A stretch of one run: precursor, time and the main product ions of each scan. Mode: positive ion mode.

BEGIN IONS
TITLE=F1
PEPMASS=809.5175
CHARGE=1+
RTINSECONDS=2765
146.982 999
157.206 59
166.965 69
184.073 409
192.880 66
193.774 56
267.786 69
274.344 58
307.971 66
356.051 72
449.137 62
457.671 63
471.172 98
483.214 100
534.797 71
604.541 109
626.516 158
END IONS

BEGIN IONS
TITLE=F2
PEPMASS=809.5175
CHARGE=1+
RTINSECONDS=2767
445.209 90
447.349 25
453.287 74
455.294 43
471.290 73
473.342 149
474.918 22
481.378 22
483.309 23
497.293 24
499.380 64
501.359 54
533.367 29
561.540 40
589.641 28
603.544 24
604.245 23
626.482 173
679.743 56
691.849 22
724.355 78
725.111 23
735.460 81
748.851 24
749.815 147
750.652 999
751.393 35
791.089 33
791.773 133
END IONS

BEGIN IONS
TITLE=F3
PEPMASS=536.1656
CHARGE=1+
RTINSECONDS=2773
149.045 572
167.056 214
221.085 100
223.064 73
225.043 80
239.095 74
281.051 483
283.030 23
299.062 999
326.965 54
341.018 54
344.976 311
355.071 23
359.029 124
415.037 128
END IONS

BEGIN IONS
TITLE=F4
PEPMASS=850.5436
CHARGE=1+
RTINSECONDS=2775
208.021 64
287.176 40
300.990 96
309.037 44
417.156 44
494.966 47
496.374 75
521.273 42
566.345 207
568.647 43
589.938 70
590.641 72
593.316 43
609.541 45
610.444 79
626.518 39
646.456 38
665.604 245
712.692 48
728.363 71
730.866 43
737.040 58
762.902 49
763.561 999
764.488 93
774.603 42
791.784 234
792.685 342
807.550 71
814.897 42
815.780 88
816.800 38
820.451 104
832.631 390
833.671 89
850.540 414
END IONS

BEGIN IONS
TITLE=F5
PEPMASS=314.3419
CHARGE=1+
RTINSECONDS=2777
296.346 999
297.192 52
END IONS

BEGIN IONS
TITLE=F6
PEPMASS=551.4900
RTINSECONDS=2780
123.063 124
124.131 98
125.111 95
135.123 209
137.116 127
138.101 96
211.150 139
219.242 141
221.189 132
222.170 140
237.181 642
238.184 742
239.197 999
240.233 515
265.192 99
266.335 188
293.309 98
294.272 269
295.332 156
296.334 149
463.436 109
476.483 142
477.397 297
491.486 259
493.563 106
495.405 242
515.581 129
533.487 943
534.489 920
542.888 195
END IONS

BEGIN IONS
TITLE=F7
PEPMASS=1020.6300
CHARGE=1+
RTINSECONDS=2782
856.711 142
857.720 767
858.728 999
859.713 192
END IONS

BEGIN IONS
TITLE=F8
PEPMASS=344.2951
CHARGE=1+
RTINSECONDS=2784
186.133 45
241.206 50
245.093 51
254.295 708
281.300 79
283.330 50
299.273 80
302.240 57
309.231 83
326.152 698
327.205 999
END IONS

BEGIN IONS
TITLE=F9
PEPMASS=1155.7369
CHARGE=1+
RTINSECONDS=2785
401.445 515
429.491 259
449.529 464
505.376 355
545.370 282
589.459 336
595.521 384
601.481 131
667.820 313
742.483 516
777.155 94
791.797 283
799.383 577
807.705 897
821.473 198
827.692 529
855.972 231
869.607 127
877.869 345
900.955 869
918.098 260
921.892 543
937.852 666
952.302 176
1033.993 253
1058.855 402
1059.727 168
1066.990 299
1069.803 420
1095.794 705
1118.144 312
1119.910 342
1127.665 705
1137.870 999
1138.541 229
END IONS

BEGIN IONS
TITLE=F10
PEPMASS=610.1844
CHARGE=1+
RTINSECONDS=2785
149.045 205
167.056 75
221.084 266
225.043 34
239.095 214
267.000 30
281.051 135
285.010 393
299.062 275
344.976 72
355.070 999
400.985 118
415.037 96
418.995 115
END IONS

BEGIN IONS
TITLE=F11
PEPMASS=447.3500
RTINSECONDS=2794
85.050 175
133.079 36
141.026 671
149.041 52
166.992 27
193.122 38
247.209 23
287.351 26
289.185 999
307.142 705
311.289 25
312.186 70
315.376 55
325.176 21
327.369 37
343.317 47
347.367 23
351.345 22
355.357 28
371.377 52
387.248 57
388.295 49
389.474 212
401.452 39
405.172 26
406.195 42
417.018 24
429.410 557
430.379 151
431.091 846
432.046 21
END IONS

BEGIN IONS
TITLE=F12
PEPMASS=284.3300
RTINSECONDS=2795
125.075 12
133.060 7
151.045 7
155.177 7
178.087 12
181.119 15
182.107 21
185.147 7
187.127 9
191.178 9
193.048 9
197.153 14
199.995 21
209.165 7
212.757 9
222.130 18
223.033 24
224.176 67
224.866 31
226.227 16
228.165 17
229.195 7
239.220 11
242.258 48
243.271 13
248.200 47
249.287 20
256.224 12
257.071 7
266.180 293
267.303 103
284.328 999
END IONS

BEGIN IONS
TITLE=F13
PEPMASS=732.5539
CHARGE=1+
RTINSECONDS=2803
184.026 999
184.959 29
547.546 113
591.598 102
673.626 25
674.618 25
714.439 122
715.562 120
END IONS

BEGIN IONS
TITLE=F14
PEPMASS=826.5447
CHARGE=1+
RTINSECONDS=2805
184.032 266
224.048 93
435.289 82
464.206 123
466.415 71
470.353 216
487.279 70
498.380 63
516.687 90
542.281 67
588.405 52
590.498 66
628.645 106
641.691 291
643.850 109
661.883 60
668.544 60
699.957 64
711.777 85
725.662 68
728.633 136
739.526 211
741.632 384
750.187 97
752.621 103
766.713 100
767.569 999
768.611 144
771.026 61
785.026 56
786.767 60
791.614 93
796.703 71
798.466 62
808.621 541
809.477 234
END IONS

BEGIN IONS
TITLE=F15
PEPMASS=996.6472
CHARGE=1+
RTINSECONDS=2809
287.061 102
426.322 104
492.489 174
520.360 106
575.690 181
616.508 130
633.676 128
668.738 174
709.223 137
714.100 133
775.540 150
798.920 97
826.770 96
834.701 259
851.656 95
853.686 532
854.816 117
856.943 451
865.635 100
872.820 98
874.836 139
876.494 116
877.693 105
879.940 141
880.721 102
895.736 790
896.885 147
907.004 100
911.657 628
935.530 132
939.563 247
950.773 138
960.595 124
962.025 167
978.825 999
979.682 506
END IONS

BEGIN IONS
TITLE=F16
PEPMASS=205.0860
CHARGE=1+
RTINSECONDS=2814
149.131 872
165.146 574
178.912 773
188.163 999
192.924 777
203.256 653
END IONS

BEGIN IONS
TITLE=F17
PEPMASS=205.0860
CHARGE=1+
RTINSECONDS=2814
109.098 220
123.147 131
134.127 219
143.183 53
146.187 89
146.989 224
149.099 999
161.209 65
164.053 310
170.171 210
187.230 482
188.921 51
END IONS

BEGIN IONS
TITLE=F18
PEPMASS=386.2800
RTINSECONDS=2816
385.361 42
386.020 5
386.136 6
386.159 8
386.182 6
386.204 8
386.284 999
386.398 48
END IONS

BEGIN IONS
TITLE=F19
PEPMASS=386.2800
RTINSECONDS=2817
255.283 126
256.282 74
324.378 116
326.377 156
333.389 72
340.367 101
351.298 100
358.415 79
368.373 999
369.322 755
END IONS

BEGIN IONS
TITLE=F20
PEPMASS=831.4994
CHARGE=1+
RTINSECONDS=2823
184.052 21
282.992 999
481.421 20
549.542 364
571.537 433
589.564 53
646.726 28
813.618 31
END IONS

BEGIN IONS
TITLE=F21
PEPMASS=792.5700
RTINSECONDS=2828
97.894 62
134.167 54
162.991 56
165.091 119
166.163 66
184.073 999
209.118 69
247.207 87
291.232 242
325.359 68
328.938 60
391.901 92
427.836 63
530.628 77
607.554 62
681.370 63
741.959 64
784.734 68
END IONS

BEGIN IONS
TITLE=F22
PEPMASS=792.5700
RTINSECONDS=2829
184.108 56
291.321 62
435.389 71
436.328 68
437.249 55
438.327 37
450.495 24
464.320 82
467.197 26
523.446 53
605.690 183
606.782 168
607.653 999
620.705 21
630.903 22
634.658 27
648.631 21
649.790 20
651.705 58
661.917 47
662.649 34
694.657 26
711.697 23
732.654 71
733.616 79
734.697 35
757.730 22
758.693 29
774.587 273
775.437 48
END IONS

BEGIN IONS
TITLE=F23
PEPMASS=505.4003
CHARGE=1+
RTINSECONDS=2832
118.108 503
193.162 48
222.123 28
223.223 37
237.200 37
241.299 27
261.286 47
281.114 97
282.148 41
283.169 36
307.373 27
335.343 30
343.327 42
349.279 36
375.361 27
377.383 60
383.180 30
384.405 43
389.297 44
401.461 77
417.187 83
427.441 62
431.408 56
436.746 27
442.266 43
445.351 196
447.443 145
459.454 150
460.938 55
463.723 35
469.556 87
471.397 31
475.665 39
487.476 999
488.440 248
497.060 243
END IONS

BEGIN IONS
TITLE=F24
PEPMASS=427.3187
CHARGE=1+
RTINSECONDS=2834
101.128 33
111.025 38
123.167 31
129.140 113
141.185 39
185.185 112
195.164 46
203.212 84
217.222 51
255.220 29
259.248 73
267.292 45
269.233 999
287.337 215
295.253 57
297.338 34
307.356 95
315.364 284
323.260 39
327.382 45
335.399 160
339.386 59
340.392 51
349.383 39
353.385 62
363.373 32
366.451 45
368.418 599
369.448 415
371.322 48
391.477 74
395.341 37
409.417 655
410.459 102
END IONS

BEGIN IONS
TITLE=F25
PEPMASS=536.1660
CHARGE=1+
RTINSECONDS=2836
149.045 465
167.056 172
221.085 97
223.064 99
225.043 32
239.095 63
281.052 481
299.062 999
326.966 27
341.018 66
344.977 210
355.070 27
359.029 165
415.037 423
503.107 27
END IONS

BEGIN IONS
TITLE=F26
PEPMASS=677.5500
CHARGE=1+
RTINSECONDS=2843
125.000 24
184.074 999
185.077 277
186.078 117
END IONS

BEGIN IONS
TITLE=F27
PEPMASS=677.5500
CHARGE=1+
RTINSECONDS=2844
184.027 999
184.997 310
186.005 144
658.863 21
659.629 153
END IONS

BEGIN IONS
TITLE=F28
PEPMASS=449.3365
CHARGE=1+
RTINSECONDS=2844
109.091 47
123.120 54
142.138 74
165.080 32
169.126 38
179.173 26
183.043 44
193.245 31
235.188 26
239.268 23
289.277 32
290.214 58
291.213 59
306.939 49
308.134 145
309.209 191
321.297 29
329.282 999
333.340 20
347.370 44
357.376 42
389.343 22
391.321 121
393.419 46
403.369 33
404.392 41
407.311 30
421.336 39
430.354 21
431.431 615
432.343 139
433.218 82
END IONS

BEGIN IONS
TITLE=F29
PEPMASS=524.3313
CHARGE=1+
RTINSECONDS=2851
117.089 106
131.158 22
145.143 33
167.165 108
193.175 37
194.057 26
207.124 98
221.211 320
233.188 59
235.159 109
239.300 26
247.208 21
258.041 22
268.331 121
311.271 154
325.185 71
351.359 120
365.114 28
366.384 28
382.253 22
394.426 24
398.367 27
401.332 20
402.365 27
428.814 54
429.424 999
446.375 26
464.457 43
466.430 94
479.469 22
488.549 23
489.588 49
505.803 54
506.686 876
507.527 311
516.349 65
END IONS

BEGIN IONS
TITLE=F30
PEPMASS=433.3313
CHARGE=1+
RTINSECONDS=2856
127.155 367
141.096 425
149.007 213
209.030 29
211.066 22
275.097 999
289.185 722
293.172 116
307.275 153
319.067 34
321.035 249
322.025 23
322.991 135
375.303 20
387.437 25
416.407 45
END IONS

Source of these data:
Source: Homo sapiens
Acquired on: LTQ Orbitrap Velos
Extract: MPLEx chloroform/methanol, lipid phase
Method: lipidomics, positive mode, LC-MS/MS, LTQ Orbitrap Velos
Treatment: icMERS-CoV infection
Material: primary human airway epithelial cells
Time: 12 h
Data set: Primary human airway epithelial cells lipidome response to an icMERS coronavirus
